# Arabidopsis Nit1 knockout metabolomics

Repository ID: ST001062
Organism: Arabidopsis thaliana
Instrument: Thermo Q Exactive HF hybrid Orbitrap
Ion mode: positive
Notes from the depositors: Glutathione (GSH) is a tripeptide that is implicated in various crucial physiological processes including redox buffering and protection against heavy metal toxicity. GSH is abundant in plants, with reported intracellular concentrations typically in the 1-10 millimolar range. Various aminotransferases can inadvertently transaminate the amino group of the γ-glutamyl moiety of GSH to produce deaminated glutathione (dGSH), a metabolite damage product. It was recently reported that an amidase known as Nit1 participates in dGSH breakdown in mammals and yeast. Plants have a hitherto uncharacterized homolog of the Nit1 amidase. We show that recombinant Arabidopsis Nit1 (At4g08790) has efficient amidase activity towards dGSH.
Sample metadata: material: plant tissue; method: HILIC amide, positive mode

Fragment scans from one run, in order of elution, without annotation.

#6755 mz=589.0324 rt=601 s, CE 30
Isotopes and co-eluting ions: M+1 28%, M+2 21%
{444.990 [100] 330.958 [62] 314.952 [24] 332.962 [13] 312.947 [12] 236.941 [11] 365.023 [8] 426.979 [7] 380.984 [6] 254.952 [6] 97.029 [4] 589.031 [4] 269.003 [3] 329.001 [3]}

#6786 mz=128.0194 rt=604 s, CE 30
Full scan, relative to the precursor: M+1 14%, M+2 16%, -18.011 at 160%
{82.065 [100] 78.918 [66] 59.578 [58] 53.324 [56] 112.409 [56]}

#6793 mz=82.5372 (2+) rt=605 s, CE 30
{71.029 [100] 80.034 [19] 56.050 [13] 71.530 [12] 100.024 [5] 55.054 [5] 118.035 [3] 59.521 [3] 113.318 [2] 67.042 [2] 80.535 [2] 122.888 [2] 72.070 [2]}

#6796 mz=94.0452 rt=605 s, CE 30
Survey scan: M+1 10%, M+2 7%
{71.029 [100] 80.035 [21] 71.073 [8] 53.053 [5]}

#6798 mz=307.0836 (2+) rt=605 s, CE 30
{130.050 [100] 84.044 [92] 231.044 [33] 355.074 [26] 177.033 [26] 76.039 [24] 235.021 [17] 179.049 [14] 243.043 [11] 275.567 [11] 257.077 [9] 131.045 [7] 298.570 [7] 209.005 [6]}

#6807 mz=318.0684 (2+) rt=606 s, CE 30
{84.044 [100] 130.050 [82] 318.068 [63] 286.552 [58] 253.547 [35] 76.039 [34] 257.077 [29] 346.056 [28] 506.087 [26] 348.071 [25] 181.061 [25] 380.043 [24] 280.552 [19] 328.045 [17]}

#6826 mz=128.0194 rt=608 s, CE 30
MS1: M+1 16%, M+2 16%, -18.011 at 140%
{82.065 [100] 110.060 [16] 80.341 [13] 114.797 [13] 61.515 [11] 75.486 [11]}

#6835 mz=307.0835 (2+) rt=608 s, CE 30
{130.050 [100] 84.044 [97] 231.044 [35] 177.033 [27] 355.074 [27] 76.039 [24] 235.021 [18] 179.049 [15] 243.044 [12] 257.077 [10] 275.567 [9] 298.570 [7] 211.021 [6] 131.044 [6]}

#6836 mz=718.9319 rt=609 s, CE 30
{526.301 [100] 710.395 [95] 710.901 [95] 659.336 [86] 525.966 [76] 716.314 [75] 529.273 [51] 602.283 [48]}

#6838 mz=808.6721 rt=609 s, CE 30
{738.913 [100] 739.414 [72] 808.668 [70] 788.455 [37] 788.947 [35] 739.915 [28] 787.360 [24] 710.405 [17] 789.455 [16] 525.967 [14] 730.394 [12] 710.902 [11] 806.419 [11] 526.303 [10]}

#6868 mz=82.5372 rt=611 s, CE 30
{71.029 [100] 56.050 [53] 55.055 [46] 53.005 [10]}

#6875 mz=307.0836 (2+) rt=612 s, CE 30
{130.050 [100] 84.045 [98] 231.044 [35] 177.033 [26] 76.039 [26] 355.074 [25] 179.049 [16] 235.021 [15] 243.043 [10] 257.077 [9] 298.569 [8] 209.004 [7] 131.045 [7] 307.083 [7]}

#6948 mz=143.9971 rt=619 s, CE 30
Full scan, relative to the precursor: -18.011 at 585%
{98.061 [100]}

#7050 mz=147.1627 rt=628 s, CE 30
{73.084 [100] 72.081 [94] 113.116 [42] 130.142 [19] 75.092 [5] 112.114 [4]}

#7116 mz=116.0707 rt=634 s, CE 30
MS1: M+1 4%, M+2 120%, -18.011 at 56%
{70.065 [100] 116.071 [25]}

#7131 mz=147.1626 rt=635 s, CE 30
{73.084 [100] 72.081 [94] 113.116 [39] 130.142 [20] 75.092 [4] 84.045 [4] 76.095 [4] 58.066 [4] 59.069 [3]}

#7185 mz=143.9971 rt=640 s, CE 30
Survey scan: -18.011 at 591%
{98.060 [100] 86.114 [25] 88.055 [23]}

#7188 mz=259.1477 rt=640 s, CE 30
{84.960 [100] 105.110 [96] 98.984 [80] 104.107 [79] 55.980 [69]}

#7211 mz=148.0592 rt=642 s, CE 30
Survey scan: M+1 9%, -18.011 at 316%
{55.054 [100] 148.059 [95] 82.065 [83] 84.044 [79] 63.007 [76] 73.084 [75] 89.022 [72] 68.084 [52]}

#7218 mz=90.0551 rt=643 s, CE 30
{72.081 [100] 90.055 [5]}

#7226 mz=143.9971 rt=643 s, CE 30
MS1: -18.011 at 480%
{98.060 [100] 51.948 [21]}

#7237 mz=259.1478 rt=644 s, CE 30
{216.731 [100] 216.706 [58] 207.929 [35] 75.284 [33] 135.385 [32] 57.700 [31] 75.172 [30] 88.423 [29] 63.655 [27]}

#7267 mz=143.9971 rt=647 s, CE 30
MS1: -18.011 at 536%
{98.060 [100] 64.884 [44]}

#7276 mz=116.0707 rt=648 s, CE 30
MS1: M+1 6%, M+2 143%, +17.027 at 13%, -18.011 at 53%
{70.065 [100] 116.071 [32]}

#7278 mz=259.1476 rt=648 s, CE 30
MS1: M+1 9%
{223.484 [100] 228.320 [86] 221.750 [80] 81.778 [79] 84.391 [77] 86.750 [76] 58.061 [75] 66.761 [75]}

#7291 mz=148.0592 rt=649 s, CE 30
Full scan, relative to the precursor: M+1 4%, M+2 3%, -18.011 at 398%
{84.044 [100] 148.060 [83] 63.007 [81] 55.055 [79] 103.037 [65] 73.084 [47] 122.848 [45] 82.065 [43] 129.046 [43] 98.061 [43]}

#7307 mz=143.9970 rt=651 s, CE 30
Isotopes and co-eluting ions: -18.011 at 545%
{98.060 [100] 121.958 [59] 110.285 [50] 133.242 [50] 69.140 [48] 139.774 [47]}

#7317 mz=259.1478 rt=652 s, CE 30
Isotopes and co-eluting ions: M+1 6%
{216.721 [100] 105.111 [23] 227.752 [20] 75.647 [20] 202.431 [19] 125.431 [19] 63.128 [17]}

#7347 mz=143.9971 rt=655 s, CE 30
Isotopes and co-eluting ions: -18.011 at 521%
{98.060 [100] 117.210 [22]}

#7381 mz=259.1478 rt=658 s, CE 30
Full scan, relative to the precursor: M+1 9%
{218.540 [100] 154.970 [24] 102.404 [22] 78.161 [22] 92.307 [21] 91.594 [21] 248.417 [21] 116.188 [20] 78.249 [20]}

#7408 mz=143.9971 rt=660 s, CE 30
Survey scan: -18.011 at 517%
{98.060 [100] 116.972 [63] 93.047 [54]}

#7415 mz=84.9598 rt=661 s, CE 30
{84.960 [100] 56.965 [71] 71.952 [12] 57.053 [2] 57.034 [2] 56.050 [1] 72.056 [1]}

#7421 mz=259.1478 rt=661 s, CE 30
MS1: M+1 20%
{105.110 [100] 154.969 [78] 146.061 [64] 54.992 [55]}

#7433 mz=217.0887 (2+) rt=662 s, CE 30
{143.999 [100] 161.026 [82] 142.996 [75] 160.022 [55] 96.053 [27] 95.049 [16] 217.089 [12] 57.070 [11] 106.048 [10] 72.081 [9] 58.073 [8] 105.045 [8] 53.039 [4] 54.042 [3]}

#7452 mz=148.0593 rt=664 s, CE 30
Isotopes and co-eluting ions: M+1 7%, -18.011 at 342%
{148.060 [100] 55.055 [98] 84.044 [88] 82.065 [61] 73.084 [58] 57.023 [54] 63.007 [53] 66.924 [47] 55.922 [46] 71.903 [43]}

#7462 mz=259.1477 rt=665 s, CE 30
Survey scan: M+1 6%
{218.545 [100] 146.060 [61] 154.969 [55] 215.886 [53] 60.574 [45] 119.367 [44] 55.811 [43] 59.769 [41] 84.855 [40] 105.597 [38]}

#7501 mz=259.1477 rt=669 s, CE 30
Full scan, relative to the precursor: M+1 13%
{218.364 [100] 154.969 [50] 218.344 [49] 122.526 [39] 234.980 [38] 94.216 [36]}

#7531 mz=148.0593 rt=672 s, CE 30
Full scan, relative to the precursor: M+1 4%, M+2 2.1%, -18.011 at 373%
{148.060 [100] 84.045 [42] 103.038 [37] 82.065 [35] 55.055 [33] 63.007 [27] 98.060 [20]}

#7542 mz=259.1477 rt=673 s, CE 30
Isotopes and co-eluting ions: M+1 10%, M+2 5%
{218.544 [100] 241.021 [28] 105.111 [24] 73.223 [23] 101.348 [22] 93.463 [22] 54.552 [20]}

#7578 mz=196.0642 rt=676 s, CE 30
{196.064 [100] 84.045 [28] 95.086 [25] 81.070 [25]}

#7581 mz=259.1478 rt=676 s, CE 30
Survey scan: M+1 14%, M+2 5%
{154.970 [100] 167.859 [67] 105.111 [66] 111.944 [62] 114.023 [58]}

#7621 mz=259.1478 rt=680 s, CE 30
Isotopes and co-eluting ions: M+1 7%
{154.968 [100] 202.796 [70] 139.000 [69] 235.777 [66] 76.911 [65]}

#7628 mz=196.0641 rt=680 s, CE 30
{196.065 [100] 84.045 [27] 81.070 [23] 95.085 [22]}

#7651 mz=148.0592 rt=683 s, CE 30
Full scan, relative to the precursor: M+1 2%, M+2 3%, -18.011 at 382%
{148.059 [100] 84.045 [45] 89.022 [42] 63.007 [41] 55.054 [37] 98.060 [26] 82.065 [26]}

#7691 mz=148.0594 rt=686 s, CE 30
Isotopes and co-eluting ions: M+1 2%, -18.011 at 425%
{148.059 [100] 82.065 [57] 103.038 [57] 84.044 [56] 55.055 [44] 63.007 [40] 77.022 [32] 89.022 [31] 102.054 [25] 56.009 [23] 51.039 [21]}

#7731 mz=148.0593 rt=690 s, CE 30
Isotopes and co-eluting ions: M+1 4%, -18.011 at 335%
{148.059 [100] 63.007 [56] 84.045 [55] 55.055 [51] 103.038 [45] 89.022 [38] 98.061 [33] 82.065 [32] 73.041 [24]}

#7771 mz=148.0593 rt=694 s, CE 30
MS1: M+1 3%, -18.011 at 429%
{148.059 [100] 84.044 [81] 103.038 [45] 82.065 [42] 55.055 [32] 67.002 [26] 130.049 [24] 102.055 [23] 120.857 [22]}

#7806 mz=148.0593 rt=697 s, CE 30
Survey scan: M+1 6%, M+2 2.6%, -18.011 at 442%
{148.059 [100] 103.038 [43] 84.045 [39] 55.054 [39] 98.060 [27] 112.103 [26] 89.022 [26] 102.906 [24]}

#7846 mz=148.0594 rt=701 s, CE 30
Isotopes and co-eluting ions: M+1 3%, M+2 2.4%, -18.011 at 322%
{148.060 [100] 55.055 [65] 84.045 [40] 98.060 [39] 82.066 [35] 67.002 [34] 89.022 [33]}

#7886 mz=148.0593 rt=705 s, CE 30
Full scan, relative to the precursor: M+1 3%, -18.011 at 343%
{148.059 [100] 55.055 [71] 89.022 [68] 63.007 [64] 84.045 [63] 86.108 [43] 132.964 [40]}

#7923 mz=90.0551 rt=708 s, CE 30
{72.081 [100] 90.055 [7]}

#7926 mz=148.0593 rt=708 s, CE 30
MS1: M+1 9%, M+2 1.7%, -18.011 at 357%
{148.060 [100] 63.007 [44] 84.045 [39] 103.038 [39] 55.055 [33] 89.022 [31] 82.065 [30] 98.060 [25]}

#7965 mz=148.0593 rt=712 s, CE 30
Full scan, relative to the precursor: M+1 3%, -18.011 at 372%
{84.044 [100] 63.007 [39] 55.055 [36] 89.022 [34] 148.060 [32]}

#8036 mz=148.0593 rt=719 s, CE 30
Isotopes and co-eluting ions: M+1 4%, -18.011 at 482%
{148.059 [100] 84.044 [42] 63.007 [41] 103.038 [36] 89.041 [35] 55.054 [35] 82.065 [32] 132.151 [30] 63.993 [25]}

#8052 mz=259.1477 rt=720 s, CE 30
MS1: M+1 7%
{154.969 [100] 93.017 [14] 256.139 [13] 183.994 [12] 81.008 [12]}

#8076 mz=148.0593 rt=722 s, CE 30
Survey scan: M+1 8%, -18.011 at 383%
{148.060 [100] 84.045 [42] 103.038 [36] 82.065 [32] 55.055 [30] 66.936 [27] 63.007 [27] 102.055 [26] 89.022 [22] 58.920 [20]}

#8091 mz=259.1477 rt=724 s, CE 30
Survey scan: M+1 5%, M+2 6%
{154.970 [100] 217.841 [46] 105.111 [17] 192.911 [11] 168.870 [10] 68.053 [10] 83.880 [10] 76.938 [9]}

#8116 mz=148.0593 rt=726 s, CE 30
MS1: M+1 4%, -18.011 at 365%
{84.044 [100] 82.065 [100] 103.038 [89] 148.060 [74] 89.022 [67] 63.007 [61] 91.921 [58] 55.055 [57]}

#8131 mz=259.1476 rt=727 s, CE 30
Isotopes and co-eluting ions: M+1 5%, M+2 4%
{154.969 [100] 220.143 [22] 161.968 [13] 62.982 [12] 177.040 [11]}

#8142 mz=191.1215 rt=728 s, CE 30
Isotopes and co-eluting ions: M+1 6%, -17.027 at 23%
{105.963 [100] 146.064 [78] 173.134 [64] 167.963 [64] 65.983 [61]}

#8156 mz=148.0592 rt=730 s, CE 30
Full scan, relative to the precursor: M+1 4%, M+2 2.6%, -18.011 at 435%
{148.059 [100] 84.044 [52] 55.055 [44] 63.006 [41] 82.065 [33]}

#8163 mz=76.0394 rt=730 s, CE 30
{58.065 [100] 76.039 [83] 60.040 [50] 69.690 [44]}

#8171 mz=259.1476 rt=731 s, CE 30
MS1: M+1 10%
{154.969 [100] 218.977 [18] 218.999 [14] 145.134 [12] 84.902 [10] 56.054 [10] 168.922 [9]}

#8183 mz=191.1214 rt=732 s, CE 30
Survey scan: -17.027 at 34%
{146.063 [100] 105.963 [95] 106.912 [73] 129.998 [71]}

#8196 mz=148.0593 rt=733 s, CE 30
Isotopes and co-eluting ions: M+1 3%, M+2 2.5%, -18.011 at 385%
{84.045 [100] 55.055 [57] 63.007 [47] 82.065 [41] 148.060 [41] 89.022 [39] 103.037 [36] 98.060 [27]}

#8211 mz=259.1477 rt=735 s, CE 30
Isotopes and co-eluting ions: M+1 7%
{154.969 [100] 221.716 [11] 64.274 [10] 113.736 [9] 57.252 [9] 63.786 [9] 64.145 [8] 69.710 [7] 60.895 [7]}

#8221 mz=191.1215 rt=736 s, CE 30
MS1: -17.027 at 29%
{146.063 [100] 105.963 [55] 109.973 [28] 55.018 [22]}

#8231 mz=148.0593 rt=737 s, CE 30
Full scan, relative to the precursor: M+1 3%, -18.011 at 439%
{148.059 [100] 84.045 [87] 55.055 [63] 82.065 [54] 103.037 [48] 89.022 [46] 63.007 [46]}

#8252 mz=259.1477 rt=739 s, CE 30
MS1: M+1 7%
{154.969 [100] 217.334 [18] 62.982 [11] 136.617 [9] 93.169 [9] 122.383 [9] 80.239 [9] 80.436 [8] 69.639 [8] 73.914 [8]}

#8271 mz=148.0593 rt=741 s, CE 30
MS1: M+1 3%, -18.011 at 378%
{84.045 [100] 63.007 [51] 55.055 [42] 82.065 [33] 148.059 [33]}

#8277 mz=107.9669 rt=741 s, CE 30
{80.049 [100] 68.728 [29] 101.454 [25] 63.200 [25] 57.751 [24]}

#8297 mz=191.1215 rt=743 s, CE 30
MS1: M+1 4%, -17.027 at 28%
{146.063 [100] 105.963 [80]}

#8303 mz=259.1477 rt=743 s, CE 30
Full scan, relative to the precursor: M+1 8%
{154.970 [100] 147.089 [9] 107.925 [8] 119.973 [8]}

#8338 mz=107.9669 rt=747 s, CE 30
{80.049 [100] 105.184 [46] 65.506 [41] 68.740 [40]}

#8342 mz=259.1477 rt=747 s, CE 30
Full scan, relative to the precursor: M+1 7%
{154.969 [100] 218.698 [37] 62.982 [12] 97.586 [10]}

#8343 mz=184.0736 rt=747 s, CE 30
{184.074 [100] 184.046 [2] 2503.686 [2] 816.582 [1] 235.359 [1] 2072.255 [1] 343.118 [1] 184.169 [1] 419.509 [1] 198.344 [1] 846.666 [1] 182.747 [1] 367.266 [1]}

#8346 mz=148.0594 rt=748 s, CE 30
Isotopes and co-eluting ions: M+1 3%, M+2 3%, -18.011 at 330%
{148.059 [100] 84.045 [95] 55.055 [60] 98.060 [58] 103.038 [57] 63.006 [49]}

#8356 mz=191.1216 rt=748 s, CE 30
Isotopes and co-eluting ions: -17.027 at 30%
{146.063 [100] 187.833 [67] 67.054 [60] 117.099 [52]}

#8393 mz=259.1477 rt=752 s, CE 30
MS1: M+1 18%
{154.970 [100] 104.107 [10] 173.423 [9] 102.051 [9] 74.255 [9] 60.752 [9]}

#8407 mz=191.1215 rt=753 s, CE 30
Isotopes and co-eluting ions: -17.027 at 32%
{146.063 [100] 105.963 [39] 124.921 [28] 114.991 [28]}

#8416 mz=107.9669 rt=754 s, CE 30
{80.050 [100] 88.666 [59] 51.090 [59]}

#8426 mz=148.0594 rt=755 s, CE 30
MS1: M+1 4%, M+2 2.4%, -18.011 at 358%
{84.045 [100] 130.050 [72] 82.065 [65] 55.055 [58] 148.060 [56] 102.055 [53] 85.981 [40] 63.007 [38]}

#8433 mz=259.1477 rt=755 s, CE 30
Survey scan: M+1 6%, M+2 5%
{154.969 [100] 56.922 [11] 106.877 [11] 101.915 [11] 79.868 [10]}

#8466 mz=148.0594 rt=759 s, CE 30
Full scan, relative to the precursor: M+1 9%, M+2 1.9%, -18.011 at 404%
{84.045 [100] 148.060 [27] 82.065 [27] 78.081 [21]}

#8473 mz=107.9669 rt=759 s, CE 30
{80.050 [100] 102.357 [64] 62.894 [58]}

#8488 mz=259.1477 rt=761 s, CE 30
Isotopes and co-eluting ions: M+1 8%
{154.970 [100] 219.620 [14] 111.529 [13] 72.914 [13] 106.609 [13] 67.676 [12] 245.624 [12] 50.164 [12] 73.490 [12] 65.450 [11]}

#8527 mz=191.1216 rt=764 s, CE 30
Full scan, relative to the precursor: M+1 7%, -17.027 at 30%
{146.063 [100] 132.086 [72] 59.037 [69] 97.995 [62] 68.013 [61] 94.000 [61]}

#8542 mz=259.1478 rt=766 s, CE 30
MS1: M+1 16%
{154.969 [100] 105.110 [17] 216.769 [10]}

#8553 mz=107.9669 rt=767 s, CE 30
{80.049 [100] 52.226 [77] 75.623 [67]}

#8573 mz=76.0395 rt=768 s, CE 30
{58.065 [100] 76.039 [93]}

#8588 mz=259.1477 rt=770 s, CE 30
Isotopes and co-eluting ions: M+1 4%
{154.970 [100] 105.111 [28] 234.276 [21] 196.866 [18]}
